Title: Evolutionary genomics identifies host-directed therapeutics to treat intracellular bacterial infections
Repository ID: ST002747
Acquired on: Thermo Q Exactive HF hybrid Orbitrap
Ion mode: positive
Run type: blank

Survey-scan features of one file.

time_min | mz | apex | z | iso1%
3.52 | 681.483 | 8.3e4 | - | -
3.53 | 110.522 | 1.7e5 | - | -
3.53 | 364.912 | 1.1e5 | - | -
3.54 | 214.149 | 1.3e5 | - | -
3.54 | 229.012 | 1.9e5 | - | -
3.55 | 101.107 | 5.2e5 | - | -
3.55 | 214.100 | 3.5e5 | - | -
3.55 | 89.507 | 2.8e5 | - | -
3.55 | 191.994 | 2.1e5 | - | -
3.55 | 362.913 | 9.4e4 | - | -
3.56 | 196.121 | 8.7e4 | - | -
3.57 | 196.161 | 2.6e5 | - | -
3.58 | 214.070 | 1.4e5 | - | -
3.58 | 214.112 | 1.0e5 | - | -
3.59 | 174.185 | 3.4e5 | - | -
3.59 | 113.964 | 1.0e6 | - | -
3.59 | 116.082 | 3.3e5 | - | -
3.59 | 182.976 | 1.7e5 | - | -
3.59 | 333.915 | 1.4e5 | - | -
3.59 | 235.100 | 1.1e5 | - | -
3.59 | 247.093 | 8.3e4 | - | -
3.60 | 196.120 | 9.7e4 | - | -
3.61 | 80.050 | 1.2e6 | - | -
3.61 | 77.039 | 2.7e5 | - | -
3.61 | 142.959 | 1.4e5 | - | -
3.63 | 331.915 | 5.4e5 | - | -
3.63 | 196.180 | 2.3e5 | - | -
3.63 | 358.088 | 1.2e5 | - | -
3.63 | 402.902 | 1.2e5 | - | -
3.63 | 116.071 | 1.0e6 | - | -
3.63 | 88.112 | 9.5e5 | - | -
3.63 | 162.076 | 8.8e5 | - | -
3.63 | 144.065 | 1.5e5 | - | -
3.63 | 212.946 | 9.0e4 | - | -
3.64 | 136.062 | 1.4e6 | - | -
3.64 | 83.060 | 1.4e6 | - | -
3.64 | 114.091 | 1.2e6 | - | -
3.64 | 118.123 | 1.2e6 | - | -
3.64 | 135.102 | 8.9e5 | - | -
3.64 | 234.097 | 8.5e5 | - | -
3.64 | 338.341 | 6.7e5 | 1 | 26
3.64 | 228.196 | 4.1e5 | - | -
3.64 | 182.977 | 1.5e5 | - | -
3.64 | 231.007 | 8.8e4 | - | -
3.64 | 102.055 | 8.5e4 | - | -
3.65 | 61.040 | 1.1e6 | - | -
3.65 | 197.168 | 1.1e5 | - | -
3.66 | 153.139 | 1.3e5 | - | -
3.67 | 142.959 | 1.3e5 | - | -
3.68 | 163.079 | 8.5e4 | - | -
3.68 | 214.112 | 1.1e5 | - | -
3.68 | 152.057 | 8.4e4 | - | -
3.69 | 114.091 | 1.2e6 | - | -
3.69 | 110.522 | 2.0e5 | - | -
3.69 | 244.191 | 1.3e5 | - | -
3.69 | 178.107 | 1.2e5 | - | -
3.69 | 186.930 | 9.3e4 | - | -
3.69 | 166.123 | 8.9e4 | - | -
3.70 | 196.220 | 8.7e4 | - | -
3.71 | 84.081 | 8.8e5 | 1 | 9
3.71 | 86.096 | 6.1e5 | - | -
3.71 | 167.154 | 2.7e5 | - | -
3.71 | 216.159 | 1.1e5 | - | -
3.71 | 206.067 | 8.9e4 | - | -
3.71 | 156.991 | 8.9e4 | - | -
3.72 | 111.020 | 5.5e5 | - | -
3.72 | 214.099 | 3.5e5 | - | -
3.72 | 537.535 | 2.5e5 | - | -
3.72 | 214.109 | 1.2e5 | - | -
3.72 | 179.128 | 1.0e5 | - | -
3.72 | 196.180 | 2.4e5 | - | -
3.72 | 565.566 | 1.9e5 | - | -
3.72 | 182.995 | 1.5e5 | - | -
3.72 | 423.288 | 1.5e5 | - | -
3.72 | 708.510 | 1.1e5 | - | -
3.73 | 83.060 | 1.2e6 | - | -
3.74 | 214.030 | 1.2e5 | - | -
3.75 | 113.107 | 1.1e5 | - | -
3.78 | 139.050 | 3.6e5 | - | -
3.78 | 197.167 | 1.1e5 | - | -
3.78 | 196.118 | 9.7e4 | - | -
3.79 | 156.138 | 1.7e5 | - | -
3.79 | 182.977 | 1.4e5 | - | -
3.79 | 88.076 | 6.9e5 | - | -
3.82 | 83.060 | 1.4e6 | - | -
3.82 | 137.065 | 9.1e4 | - | -
3.83 | 183.985 | 1.7e5 | - | -
3.84 | 98.512 | 9.8e5 | - | -
3.84 | 77.039 | 2.6e5 | - | -
3.84 | 214.105 | 2.0e5 | - | -
3.85 | 202.180 | 9.4e4 | - | -
3.86 | 136.062 | 1.3e6 | - | -
3.86 | 83.060 | 1.2e6 | - | -
3.86 | 86.096 | 1.0e6 | - | -
3.86 | 124.039 | 1.5e5 | - | -
3.86 | 214.973 | 8.8e4 | - | -
3.86 | 80.050 | 1.3e6 | - | -
3.86 | 214.074 | 1.9e5 | - | -
3.86 | 196.155 | 1.3e5 | - | -
3.86 | 174.128 | 1.0e5 | - | -
3.87 | 214.030 | 1.3e5 | - | -
3.88 | 83.060 | 1.2e6 | - | -
3.88 | 77.039 | 2.9e5 | - | -
3.88 | 142.962 | 1.6e5 | - | -
3.88 | 146.154 | 4.3e5 | - | -
3.88 | 209.153 | 8.2e4 | - | -
3.91 | 182.994 | 1.5e5 | - | -
3.91 | 111.092 | 1.3e5 | - | -
3.92 | 80.050 | 1.4e6 | - | -
3.93 | 83.060 | 1.2e6 | - | -
3.93 | 182.976 | 1.6e5 | - | -
3.93 | 152.107 | 8.5e4 | - | -
3.95 | 114.091 | 1.2e6 | - | -
3.95 | 88.076 | 6.9e5 | 1 | 7
3.95 | 197.167 | 1.1e5 | - | -
3.95 | 191.994 | 3.0e5 | - | -
3.97 | 83.060 | 1.5e6 | - | -
3.97 | 204.098 | 4.6e5 | - | -
3.97 | 116.082 | 3.1e5 | - | -
3.97 | 255.006 | 2.4e5 | - | -
3.97 | 196.221 | 9.1e4 | - | -
3.97 | 84.081 | 8.9e5 | - | -
3.97 | 214.029 | 1.3e5 | - | -
3.98 | 77.039 | 3.4e5 | - | -
3.99 | 193.159 | 9.6e4 | - | -
4.02 | 214.112 | 9.9e4 | - | -
4.02 | 359.910 | 9.0e4 | - | -
4.02 | 90.977 | 9.6e4 | - | -
4.03 | 214.099 | 4.9e5 | - | -
4.03 | 214.105 | 2.2e5 | - | -
4.05 | 214.101 | 4.5e5 | - | -
4.06 | 184.989 | 8.6e4 | - | -
4.06 | 214.033 | 1.8e5 | - | -
4.07 | 206.102 | 2.0e5 | - | -
4.07 | 226.180 | 1.8e5 | - | -
4.08 | 110.522 | 1.6e5 | - | -
4.08 | 215.139 | 8.4e4 | - | -
4.09 | 196.155 | 9.2e4 | - | -
4.10 | 197.167 | 1.0e5 | - | -
4.11 | 98.512 | 9.3e5 | - | -
4.11 | 188.092 | 1.2e5 | - | -
4.14 | 139.988 | 1.2e6 | - | -
4.14 | 116.071 | 8.8e5 | - | -
4.14 | 196.119 | 9.6e4 | - | -
4.15 | 83.060 | 1.2e6 | - | -
4.15 | 196.180 | 2.5e5 | - | -
4.15 | 184.058 | 2.1e5 | - | -
4.15 | 183.985 | 1.7e5 | - | -
4.15 | 114.091 | 1.3e6 | - | -
4.15 | 182.976 | 1.6e5 | - | -
4.16 | 196.121 | 8.1e4 | - | -
4.17 | 77.039 | 2.7e5 | - | -
4.17 | 214.112 | 9.6e4 | - | -
4.19 | 214.030 | 1.4e5 | - | -
4.20 | 216.159 | 1.3e5 | - | -
4.20 | 197.167 | 1.1e5 | - | -
4.21 | 83.060 | 1.4e6 | - | -
4.21 | 146.154 | 1.3e5 | - | -
4.22 | 136.062 | 1.2e6 | - | -
4.22 | 232.210 | 2.5e5 | - | -
4.22 | 538.538 | 1.1e5 | - | -
4.22 | 144.102 | 8.1e4 | - | -
4.23 | 84.081 | 8.2e5 | - | -
4.23 | 197.167 | 1.0e5 | - | -
4.24 | 194.118 | 8.4e4 | - | -
4.24 | 107.070 | 1.8e5 | - | -
4.24 | 222.016 | 8.3e4 | - | -
4.27 | 123.092 | 4.3e5 | - | -
4.27 | 214.101 | 3.9e5 | - | -
4.27 | 117.066 | 1.2e5 | - | -
4.28 | 90.977 | 1.1e5 | - | -
4.29 | 196.120 | 9.7e4 | - | -
4.29 | 136.062 | 1.2e6 | - | -
4.29 | 88.112 | 7.1e5 | - | -
4.30 | 87.092 | 1.8e5 | - | -
4.30 | 197.167 | 8.4e4 | - | -
4.31 | 83.060 | 1.6e6 | - | -
4.32 | 214.067 | 8.6e4 | - | -
4.33 | 200.972 | 8.3e4 | - | -
4.35 | 182.975 | 2.2e5 | - | -
4.35 | 177.148 | 1.5e5 | - | -
4.35 | 178.080 | 9.1e4 | - | -
4.35 | 196.117 | 8.7e4 | - | -
4.35 | 328.011 | 8.6e4 | - | -
4.36 | 77.039 | 3.1e5 | - | -
4.36 | 72.937 | 1.7e5 | - | -
4.36 | 105.045 | 1.1e5 | - | -
4.36 | 214.080 | 5.3e5 | - | -
4.36 | 214.147 | 1.9e5 | - | -
4.36 | 196.219 | 9.7e4 | - | -
4.36 | 99.014 | 8.9e4 | - | -
4.37 | 83.060 | 1.5e6 | - | -
4.37 | 152.071 | 4.7e5 | - | -
4.37 | 92.037 | 2.2e5 | - | -
4.38 | 300.202 | 1.4e5 | - | -
4.39 | 84.081 | 1.1e6 | - | -
4.39 | 72.056 | 9.7e4 | - | -
4.40 | 196.159 | 2.7e5 | - | -
4.40 | 182.976 | 2.5e5 | - | -
4.40 | 197.167 | 8.5e4 | - | -
